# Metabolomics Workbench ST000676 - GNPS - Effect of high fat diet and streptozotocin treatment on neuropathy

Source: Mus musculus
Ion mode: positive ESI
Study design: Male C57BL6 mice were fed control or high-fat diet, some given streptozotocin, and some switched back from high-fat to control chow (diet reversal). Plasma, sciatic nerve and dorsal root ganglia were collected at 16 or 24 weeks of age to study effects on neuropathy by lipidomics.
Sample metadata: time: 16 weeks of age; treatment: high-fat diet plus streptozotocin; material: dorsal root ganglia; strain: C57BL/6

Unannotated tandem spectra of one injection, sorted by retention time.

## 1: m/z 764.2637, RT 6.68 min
Minor: 623.517, 125.000
Moderate: 187.080, 579.543
Major: 184.073, 185.076, 186.078

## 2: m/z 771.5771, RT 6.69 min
Minor: 263.257, 185.075, 761.582, 630.569
Moderate: 591.556, 573.546, 723.502, 599.508, 262.253, 630.538
Major: 760.584, 753.611, 184.073

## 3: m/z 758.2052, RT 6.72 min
Minor: 755.602
Moderate: 185.076
Major: 184.073

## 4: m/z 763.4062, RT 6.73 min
Minor: 761.156, 187.080
Major: 184.073, 185.076, 186.078

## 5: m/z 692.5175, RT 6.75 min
Moderate: 577.523
Major: 551.506

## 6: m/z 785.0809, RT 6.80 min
Minor: 761.570, 604.622, 146.980, 783.561, 625.552
Moderate: 766.673, 761.612, 185.076, 766.639, 760.570, 782.564, 785.075, 760.608, 264.271, 782.596, 724.480, 767.657, 725.516, 124.999, 726.569, 604.598
Major: 184.072

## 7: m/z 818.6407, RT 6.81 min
Minor: 633.581
Moderate: 677.551, 184.073
Major: 760.590

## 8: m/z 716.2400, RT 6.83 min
Minor: 575.536, 442.321
Moderate: 184.077
Major: 575.510, 601.527, 575.485, 575.562

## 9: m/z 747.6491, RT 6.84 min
Moderate: 605.547, 604.540, 185.077, 584.566, 566.553, 186.078
Major: 606.551, 585.567, 184.073, 567.556

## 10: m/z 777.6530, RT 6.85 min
Minor: 510.304, 635.553, 389.262
Moderate: 592.578, 362.279, 361.277, 416.294, 417.299, 389.303, 511.304, 759.554
Major: 388.294, 184.073, 387.291, 636.546, 390.279, 391.281

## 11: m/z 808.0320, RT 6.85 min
Minor: 186.083, 146.979, 185.086
Moderate: 749.572, 749.507, 652.532, 808.022, 805.998, 185.073, 787.619, 788.579, 787.583, 652.552, 579.518, 653.543, 788.619
Major: 625.518, 184.070, 749.532, 603.523

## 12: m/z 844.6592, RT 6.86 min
Minor: 659.597
Moderate: 703.567, 184.073
Major: 786.604

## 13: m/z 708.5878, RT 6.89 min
Minor: 185.075, 691.574
Moderate: 527.505, 287.249, 313.274, 184.074, 314.286, 315.279, 567.520, 314.271
Major: 511.499, 708.591, 529.512, 510.497, 286.244, 285.243, 528.512, 509.487

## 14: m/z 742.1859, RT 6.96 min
Minor: 379.287
Moderate: 725.538, 562.589, 683.524, 734.582, 724.590, 627.577, 603.544, 264.278, 184.074, 601.494, 562.522, 627.516, 683.547, 544.575
Major: 601.526, 724.628, 627.541, 683.502

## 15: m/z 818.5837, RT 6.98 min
Minor: 184.073
Moderate: 677.553, 760.588
Major: 633.583, 818.592

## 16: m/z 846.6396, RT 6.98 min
Moderate: 660.601, 788.611, 659.599, 184.073
Major: 661.607

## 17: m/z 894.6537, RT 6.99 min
Minor: 652.658, 796.684
Moderate: 184.073, 814.709
Major: 836.620, 709.615

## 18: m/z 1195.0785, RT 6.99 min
Minor: 1087.685, 1050.701, 1178.050, 1124.230, 1183.391, 1088.011, 937.616, 1139.706, 994.161, 1140.047, 1184.391
Moderate: 1120.697, 1121.035, 1189.402, 1173.769, 289.151, 1189.734, 1195.077
Major: 1183.726, 1184.061

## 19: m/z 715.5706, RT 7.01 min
Minor: 278.283, 460.281, 600.502, 135.116
Moderate: 391.281, 378.276, 379.281, 390.276, 462.296, 697.544, 552.502, 573.517, 713.237, 463.305
Major: 574.526, 340.294, 339.289, 376.260, 377.264, 326.275, 338.277, 325.274, 337.273

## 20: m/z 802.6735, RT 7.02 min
Minor: 603.534, 361.275, 622.610, 767.631, 388.264, 522.361
Moderate: 184.072, 536.317, 415.323, 640.624
Major: 744.591, 413.305, 390.276, 661.555

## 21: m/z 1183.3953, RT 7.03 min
Minor: 831.038, 588.316, 713.402, 1050.696, 614.329, 803.413, 402.232, 902.459
Moderate: 937.112, 1050.196, 1177.715, 1178.045, 993.656, 1173.261, 289.148, 1087.345, 1173.769, 1087.672, 1123.721, 1139.368, 1124.230, 937.610, 887.575, 1014.566, 1139.707
Major: 1183.388, 1120.696, 1120.363

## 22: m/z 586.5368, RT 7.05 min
Moderate: 586.529, 285.240, 569.511
Major: 551.506, 313.274

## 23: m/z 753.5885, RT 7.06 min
Minor: 512.318, 611.542, 279.268
Moderate: 513.317, 735.555, 363.290
Major: 390.310, 389.306, 612.545, 364.263, 365.266

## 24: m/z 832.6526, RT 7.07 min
Moderate: 184.072
Major: 774.603

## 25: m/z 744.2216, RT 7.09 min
Moderate: 184.073
Major: 603.537

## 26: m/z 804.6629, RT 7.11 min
Moderate: 804.654, 184.073
Major: 746.609

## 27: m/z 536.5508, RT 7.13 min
Minor: 254.273, 252.270, 282.282
Moderate: 518.523, 283.285, 506.528, 253.272, 284.284
Major: 265.272, 264.268, 266.275

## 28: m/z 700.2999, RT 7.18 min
Moderate: 311.244
Major: 337.284, 313.270, 390.280, 537.479

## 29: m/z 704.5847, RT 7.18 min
Minor: 390.278, 686.539
Moderate: 340.293, 341.297, 339.291, 365.265, 314.278, 313.272, 364.263, 366.268, 315.280, 391.278, 392.287
Major: 563.540

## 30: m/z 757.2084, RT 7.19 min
Moderate: 577.577, 184.078, 577.552, 616.553, 252.275, 593.568, 564.557, 390.279, 576.611, 577.597, 575.586, 595.610, 592.539, 588.581, 253.271, 490.322, 328.326
Major: 576.561, 595.581, 594.574, 264.271, 265.274, 575.555, 339.293, 615.561, 588.551, 587.538, 266.273

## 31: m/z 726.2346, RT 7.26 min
Minor: 337.275
Moderate: 462.301, 458.267, 290.277, 363.285, 307.229, 420.321
Major: 339.291, 388.257, 390.280, 337.267, 585.537

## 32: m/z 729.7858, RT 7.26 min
Minor: 306.288, 305.285, 727.230, 465.319, 265.254, 266.256, 464.314, 570.534
Moderate: 463.303, 711.554, 462.300, 587.541, 293.304, 292.300
Major: 340.293, 339.289, 390.277, 588.544, 391.281

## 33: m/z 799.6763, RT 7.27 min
Minor: 263.258, 618.582, 637.591, 603.588, 600.574
Moderate: 601.572, 262.255, 184.072, 589.567, 788.620
Major: 781.643, 619.588

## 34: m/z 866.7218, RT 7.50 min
Minor: 184.072, 610.594, 264.268, 59.062, 646.619, 863.942
Moderate: 790.662, 628.605, 808.670
Major: 866.720

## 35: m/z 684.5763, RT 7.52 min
Minor: 611.408
Moderate: 667.470, 667.533, 649.523, 385.274, 311.236, 293.225
Major: 339.289

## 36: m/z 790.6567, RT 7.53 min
Moderate: 185.076, 262.253, 628.600, 186.077, 612.608, 788.112
Major: 605.553, 184.073, 264.268, 610.594

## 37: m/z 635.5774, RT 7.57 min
Minor: 617.608
Moderate: 362.276, 288.240, 287.237, 361.274, 269.226, 270.229, 203.179, 204.181
Major: 313.274, 314.277, 618.519, 600.508

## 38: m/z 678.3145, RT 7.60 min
Moderate: 241.208, 676.328, 135.115
Major: 241.192, 580.565, 580.515, 259.236, 663.481, 563.552, 663.430, 661.490

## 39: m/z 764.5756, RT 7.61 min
Minor: 184.072
Moderate: 102.128, 607.391, 551.329, 495.265
Major: 764.577, 663.457

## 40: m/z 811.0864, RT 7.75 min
Minor: 282.276, 618.606, 752.584
Moderate: 265.272, 264.269, 751.588, 629.611, 649.633, 631.627, 184.074, 632.629, 628.604, 792.682, 266.279, 627.602, 627.577
Major: 630.618, 648.630

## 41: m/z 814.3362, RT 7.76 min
Minor: 124.999
Moderate: 185.076, 796.683, 812.088
Major: 184.073

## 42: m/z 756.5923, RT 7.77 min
Minor: 393.337, 738.584, 364.263, 490.333, 488.316, 462.304
Moderate: 367.323, 615.573, 365.306, 339.291, 390.278, 418.309, 392.293
Major: 756.595

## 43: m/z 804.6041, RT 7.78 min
Minor: 761.536, 623.615, 606.599, 264.271, 604.598, 605.609, 689.649, 661.623, 619.557, 508.276, 605.564, 522.422, 185.073, 592.596, 622.619, 784.677, 322.348, 540.427, 802.109, 184.132
Moderate: 786.666, 385.277, 420.326, 184.072, 746.611, 663.573, 624.619
Major: 804.613

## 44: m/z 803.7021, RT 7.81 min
Moderate: 785.659, 640.629, 184.072, 622.612, 605.602
Major: 641.631, 623.619

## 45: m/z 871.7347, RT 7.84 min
Minor: 632.639, 812.694, 264.267, 633.640, 631.630, 811.675, 59.061
Moderate: 766.665, 686.621, 184.071, 784.658, 794.680, 604.604, 836.696
Major: 813.690, 795.685

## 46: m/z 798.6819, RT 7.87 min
Minor: 792.695, 282.278, 618.683, 600.618
Moderate: 657.584, 630.622, 792.673, 780.691, 780.658, 614.636, 612.607, 792.715, 780.630, 184.069, 264.273
Major: 636.631, 618.618

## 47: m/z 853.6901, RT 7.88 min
Minor: 264.268, 655.600, 836.709, 654.616
Moderate: 794.597, 655.638, 184.073, 631.626, 691.662, 672.624
Major: 835.687, 673.628

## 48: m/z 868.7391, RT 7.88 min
Minor: 264.268, 612.608, 59.063, 648.634, 184.072, 865.959
Moderate: 792.676, 630.621, 810.686
Major: 868.737

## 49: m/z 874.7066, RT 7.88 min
Moderate: 816.654
Major: 689.646

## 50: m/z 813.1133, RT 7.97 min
Minor: 630.619, 613.609, 284.295
Moderate: 795.682, 651.652, 614.618, 631.626, 262.253, 633.636, 264.266, 263.256, 265.272
Major: 794.682, 632.633, 184.072, 650.648

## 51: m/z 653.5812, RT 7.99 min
Minor: 548.482, 576.512, 311.239
Moderate: 617.609, 264.270, 265.273, 605.609, 59.063
Major: 635.617
